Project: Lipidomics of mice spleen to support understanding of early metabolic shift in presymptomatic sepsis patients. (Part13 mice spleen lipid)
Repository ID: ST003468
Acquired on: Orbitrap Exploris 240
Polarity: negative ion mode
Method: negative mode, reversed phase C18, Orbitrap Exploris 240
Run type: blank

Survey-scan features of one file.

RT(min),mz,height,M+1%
9.71,410.898,2.3e4,-
9.71,306.858,2.3e4,-
9.73,326.904,2.9e4,-
9.73,693.788,2.4e4,-
9.73,201.822,2.3e4,-
9.74,248.849,2.6e4,-
9.74,436.817,2.1e4,-
9.75,234.912,2.7e4,-
9.75,656.808,2.7e4,-
9.75,265.904,2.3e4,-
9.75,616.840,2.1e4,-
9.76,410.812,2.5e4,-
9.79,419.074,2.2e4,-
9.79,522.195,2.2e4,-
9.80,227.796,4.0e4,-
9.80,388.874,3.7e4,-
9.80,565.281,2.7e4,-
9.80,213.871,2.7e4,-
9.80,482.811,2.4e4,-
9.80,452.844,2.3e4,-
9.80,305.900,2.3e4,-
9.80,572.850,2.1e4,-
9.82,628.806,4.2e4,-
9.82,328.904,2.3e4,-
9.83,212.911,4.8e4,-
9.83,526.849,2.8e4,-
9.83,439.888,2.2e4,-
9.83,626.253,2.1e4,-
9.84,298.156,2.5e4,-
9.84,299.919,2.2e4,-
9.85,666.060,2.1e4,-
9.86,289.938,4.3e4,-
9.86,625.804,3.1e4,-
9.86,500.844,2.4e4,-
9.87,560.819,4.4e4,-
9.88,336.931,2.4e4,-
9.88,212.929,2.4e4,-
9.88,571.851,2.3e4,-
9.89,690.776,2.6e4,-
9.90,328.904,2.3e4,-
9.90,441.892,2.1e4,-
9.92,457.879,3.6e4,-
9.92,506.132,2.1e4,-
9.93,616.839,2.1e4,-
9.94,308.936,2.8e4,-
9.94,223.899,2.4e4,-
9.94,311.875,2.3e4,-
9.95,433.871,5.3e4,-
9.95,318.937,3.4e4,-
9.95,233.915,3.2e4,-
9.95,267.847,3.1e4,-
9.95,550.798,2.8e4,-
9.95,304.903,2.6e4,-
9.95,603.809,2.3e4,-
9.95,247.840,2.2e4,-
9.95,429.877,2.1e4,-
9.96,309.895,2.1e4,-
9.97,328.881,2.1e4,-
9.98,514.833,3.0e4,-
9.98,517.112,2.1e4,-
9.99,230.766,2.9e4,-
9.99,253.773,2.4e4,-
9.99,370.886,2.2e4,-
10.00,650.796,2.4e4,-
10.01,439.888,2.1e4,-
10.03,460.876,2.5e4,-
10.03,562.817,2.1e4,-
10.03,323.900,2.1e4,-
10.03,211.949,2.1e4,-
10.04,687.773,3.1e4,-
10.04,306.909,2.4e4,-
10.06,541.839,2.3e4,-
10.07,367.907,2.1e4,-
10.08,718.781,2.9e4,-
10.08,396.891,2.5e4,-
10.09,393.171,2.6e4,-
10.09,587.838,2.5e4,-
10.09,666.060,2.2e4,-
10.10,232.764,4.3e4,-
10.10,445.109,2.7e4,-
10.10,582.880,2.5e4,-
10.10,201.941,2.2e4,-
10.11,313.856,2.9e4,-
10.11,370.886,2.2e4,-
10.11,336.931,2.1e4,-
10.12,203.060,2.9e4,-
10.12,716.778,2.7e4,-
10.12,530.867,2.4e4,-
10.12,391.872,2.4e4,-
10.14,432.857,2.9e4,-
10.14,227.796,2.7e4,-
10.14,323.900,2.4e4,-
10.14,436.817,2.1e4,-
10.15,441.892,2.1e4,-
10.16,414.881,2.1e4,-
10.16,309.174,2.1e4,-
10.17,436.877,2.8e4,-
10.17,255.770,2.4e4,-
10.17,690.776,2.2e4,-
10.18,631.819,2.4e4,-
10.18,504.804,2.3e4,-
10.19,625.803,2.9e4,-
10.19,211.949,2.1e4,-
10.20,354.913,2.5e4,-
10.21,517.112,2.9e4,-
10.23,211.831,2.8e4,-
10.23,702.808,2.3e4,-
10.23,728.812,2.2e4,-
10.23,429.877,2.2e4,-
10.24,302.899,2.4e4,-
10.24,298.156,2.1e4,-
10.28,381.859,2.6e4,-
10.28,560.886,2.5e4,-
10.28,273.918,2.4e4,-
10.28,284.899,2.3e4,-
10.28,410.812,2.2e4,-
10.28,305.900,2.2e4,-
10.29,508.816,2.5e4,-
10.29,544.840,2.1e4,-
10.29,243.947,2.1e4,-
10.30,462.879,2.6e4,-
10.31,291.884,2.5e4,-
10.31,550.798,2.5e4,-
10.31,482.811,2.2e4,-
10.32,491.359,2.8e4,-
10.34,758.765,2.4e4,-
10.34,216.937,2.1e4,-
10.35,203.978,2.8e4,-
10.35,320.849,2.1e4,-
10.40,687.774,2.8e4,-
10.40,656.808,2.6e4,-
10.40,460.876,2.2e4,-
10.40,519.850,2.1e4,-
10.41,238.932,2.9e4,-
10.41,298.156,2.4e4,-
10.43,379.156,2.6e4,-
10.43,302.899,2.1e4,-
10.44,722.795,3.1e4,-
10.44,616.839,2.2e4,-
10.45,248.850,2.3e4,-
10.47,712.838,2.6e4,-
10.47,541.839,2.4e4,-
10.47,452.845,2.4e4,-
10.49,421.841,2.5e4,-
10.49,450.845,2.3e4,-
10.49,284.899,2.2e4,-
10.50,1115.143,3.6e4,-
10.50,564.830,3.0e4,-
10.50,565.281,2.4e4,-
10.51,1116.140,4.2e4,91
10.51,273.918,2.3e4,-
10.51,281.854,2.2e4,-
10.51,370.886,2.1e4,-
10.52,1026.254,3.6e4,95
10.53,1025.253,3.3e4,-
10.53,424.844,2.7e4,-
10.53,631.817,2.6e4,-
10.53,318.852,2.1e4,-
10.54,758.764,2.5e4,-
10.54,693.789,2.4e4,-
10.55,1114.142,3.9e4,-
10.55,514.833,2.5e4,-
10.56,254.917,3.5e4,-
10.56,500.844,2.5e4,-
10.59,329.085,2.4e4,-
10.59,728.812,2.1e4,-
10.60,582.818,2.1e4,-
10.63,216.937,2.1e4,-
10.64,621.787,2.2e4,-
10.64,452.862,2.1e4,-
10.64,505.802,2.1e4,-
10.65,656.809,2.9e4,-
10.66,631.819,2.4e4,-
10.66,504.863,2.3e4,-
10.66,626.253,2.3e4,-
10.67,211.949,3.3e4,-
10.69,219.862,4.7e4,-
10.69,315.965,3.7e4,-
10.69,488.828,3.3e4,-
10.69,250.980,2.3e4,-
10.69,354.913,2.1e4,-
10.70,690.778,2.2e4,-
10.70,563.832,2.1e4,-
10.72,439.888,2.6e4,-
10.73,238.871,3.5e4,-
10.74,379.156,3.1e4,-
10.74,544.840,2.1e4,-
10.74,311.875,2.1e4,-
10.76,299.919,4.2e4,-
10.76,482.811,4.0e4,-
10.76,274.960,3.6e4,-
10.76,285.853,3.4e4,-
10.76,618.785,3.2e4,-
10.76,262.857,3.1e4,-
10.76,323.900,2.7e4,-
10.80,258.952,2.4e4,-
10.80,566.774,2.3e4,-
10.82,211.949,2.4e4,-
10.82,780.760,2.3e4,-
10.82,309.895,2.2e4,-
10.83,304.902,2.3e4,-
10.83,560.885,2.2e4,-
10.84,222.028,2.3e4,-
10.86,519.850,2.4e4,-
10.87,201.941,2.2e4,-
10.88,324.882,3.4e4,-
10.88,313.856,2.5e4,-
10.91,311.875,2.6e4,-
10.93,370.886,2.3e4,-
10.95,582.880,2.2e4,-
10.96,247.840,2.2e4,-
10.97,520.832,3.6e4,-
10.97,306.909,2.6e4,-
10.97,253.827,2.4e4,-
10.97,576.174,2.4e4,-
10.97,452.845,2.3e4,-
10.97,212.946,2.2e4,-
10.98,318.937,2.9e4,-
10.98,429.877,2.6e4,-
10.98,617.226,2.3e4,-
10.99,367.906,4.1e4,-
10.99,482.811,3.4e4,-
10.99,550.798,2.9e4,-
10.99,305.900,2.3e4,-
10.99,299.905,2.1e4,-
11.02,514.833,2.5e4,-
11.02,323.996,2.2e4,-
11.02,246.892,2.1e4,-
11.03,216.781,2.4e4,-
11.03,304.902,2.1e4,-
11.04,291.884,2.7e4,-
11.04,528.864,2.1e4,-
11.06,564.830,2.6e4,-
11.07,436.816,2.3e4,-
11.07,233.915,2.2e4,-
11.08,296.882,4.3e4,-
11.08,318.852,2.5e4,-
11.09,201.849,2.4e4,-
11.10,299.905,2.3e4,-
11.12,203.060,2.7e4,-
11.12,280.905,2.4e4,-
11.12,248.849,2.4e4,-
11.12,441.892,2.1e4,-
11.13,243.947,2.4e4,-
11.13,318.937,2.2e4,-
11.13,655.822,2.1e4,-
11.14,656.807,2.8e4,-
11.14,718.783,2.1e4,-
11.15,565.281,2.8e4,-
11.15,541.839,2.7e4,-
11.15,450.845,2.1e4,-
11.17,306.859,2.6e4,-
11.17,452.845,2.2e4,-
11.18,311.875,2.3e4,-
11.18,790.783,2.2e4,-
11.18,573.790,2.1e4,-
11.18,706.759,2.1e4,-
11.20,254.917,2.5e4,-
11.20,246.853,2.4e4,-
11.20,298.156,2.2e4,-
11.20,530.867,2.2e4,-
11.21,696.794,3.3e4,-
11.21,560.886,2.5e4,-
11.23,233.155,2.6e4,-
11.23,354.913,2.2e4,-
11.24,622.856,3.9e4,-
11.24,452.863,2.5e4,-
11.26,211.831,2.8e4,-
11.26,460.856,2.2e4,-
11.28,525.866,2.5e4,-
11.28,256.822,2.3e4,-
11.29,644.789,2.8e4,-
11.29,572.789,2.2e4,-
11.31,297.908,5.0e4,-
11.31,482.811,4.2e4,-
11.31,421.842,3.6e4,-
11.31,625.804,3.5e4,-
11.31,574.177,3.5e4,-
11.31,550.799,3.4e4,-
11.31,250.980,3.1e4,-
11.31,551.800,3.0e4,-
11.31,323.997,2.9e4,-
11.31,273.918,2.7e4,-
11.31,323.900,2.4e4,-
11.31,513.169,2.1e4,-
11.33,495.845,3.5e4,-
11.33,214.783,3.1e4,-
11.33,328.904,2.4e4,-
11.33,603.810,2.2e4,-
11.33,359.871,2.1e4,-
11.34,686.769,3.7e4,-
11.34,690.778,3.2e4,-
11.34,462.879,3.0e4,-
11.34,212.946,2.8e4,-
11.34,616.839,2.8e4,-
11.34,221.850,2.7e4,-
11.34,362.940,2.6e4,-
11.34,243.955,2.5e4,-
11.34,650.797,2.4e4,-
11.34,582.880,2.4e4,-
11.34,506.133,2.4e4,-
11.34,780.759,2.1e4,-
11.36,309.174,2.7e4,-
11.37,460.875,2.5e4,-
11.38,359.973,3.1e4,-
11.38,306.859,2.8e4,-
11.38,233.915,2.6e4,-
11.38,244.849,2.5e4,-
11.38,488.828,2.4e4,-
11.39,541.839,3.4e4,-
11.39,318.937,2.9e4,-
11.39,223.899,2.9e4,-
11.39,280.941,2.6e4,-
11.39,572.848,2.5e4,-
11.39,262.857,2.1e4,-
11.39,218.982,2.1e4,-
11.40,587.836,2.6e4,-
11.40,302.899,2.5e4,-
11.41,687.774,3.6e4,-
11.41,420.068,2.1e4,-
11.44,522.195,2.5e4,-
11.44,626.253,2.1e4,-
11.45,361.889,5.6e4,-
11.45,367.906,4.3e4,-
11.45,429.877,4.2e4,-
11.45,618.785,4.2e4,-
11.45,436.816,2.6e4,-
11.45,275.906,2.5e4,-
11.46,514.833,2.5e4,-
11.47,201.941,2.3e4,-
11.48,279.857,3.0e4,-
11.48,582.819,2.1e4,-
11.48,246.965,2.1e4,-
11.49,712.773,2.7e4,-
11.49,631.818,2.3e4,-
11.49,608.330,2.1e4,-
11.50,211.949,2.8e4,-
11.50,328.881,2.2e4,-
11.50,280.905,2.1e4,-
11.51,234.912,2.8e4,-
11.51,526.849,2.6e4,-
11.52,247.840,2.2e4,-
11.52,265.887,2.2e4,-
11.54,634.822,3.5e4,-
11.54,343.910,3.3e4,-
11.54,320.875,2.8e4,-
11.54,324.882,2.3e4,-
11.54,329.085,2.2e4,-
11.54,826.754,2.1e4,-
11.55,432.857,2.5e4,-
11.56,316.887,4.8e4,-
11.57,278.908,5.1e4,-
11.58,322.873,2.4e4,-
11.58,379.156,2.4e4,-
11.59,460.876,2.7e4,-
11.59,774.745,2.3e4,-
11.59,728.812,2.3e4,-
11.59,233.155,2.2e4,-
11.61,326.904,2.8e4,-
11.61,267.848,2.2e4,-
11.62,462.879,2.8e4,-
11.62,381.858,2.5e4,-
11.62,564.829,2.2e4,-
11.63,690.843,2.5e4,-
11.63,603.810,2.1e4,-
11.65,208.936,3.0e4,-
11.65,836.778,2.9e4,-
11.66,354.913,2.4e4,-
11.66,441.892,2.4e4,-
11.66,514.164,2.2e4,-
11.66,410.898,2.2e4,-
11.66,246.965,2.1e4,-
11.67,514.833,3.5e4,-
11.68,291.884,2.7e4,-
11.68,216.781,2.2e4,-
11.68,304.925,2.2e4,-
11.69,562.817,2.2e4,-
11.71,522.195,3.2e4,-
11.71,566.774,2.3e4,-
11.71,706.758,2.3e4,-
11.71,526.848,2.2e4,-
11.71,379.935,2.2e4,-
11.71,551.799,2.1e4,-
11.72,712.838,2.1e4,-
11.72,684.826,2.1e4,-
11.73,764.783,2.2e4,-
11.73,617.227,2.2e4,-
11.76,223.899,2.2e4,-
11.77,343.910,2.8e4,-
11.77,666.060,2.2e4,-
11.78,482.812,2.3e4,-
11.79,656.807,2.2e4,-
11.79,348.878,2.1e4,-
11.80,565.282,3.3e4,-
11.80,530.867,2.8e4,-
11.80,441.892,2.6e4,-
11.80,201.941,2.5e4,-
11.80,248.849,2.2e4,-
11.80,314.854,2.1e4,-
11.81,712.775,3.1e4,-
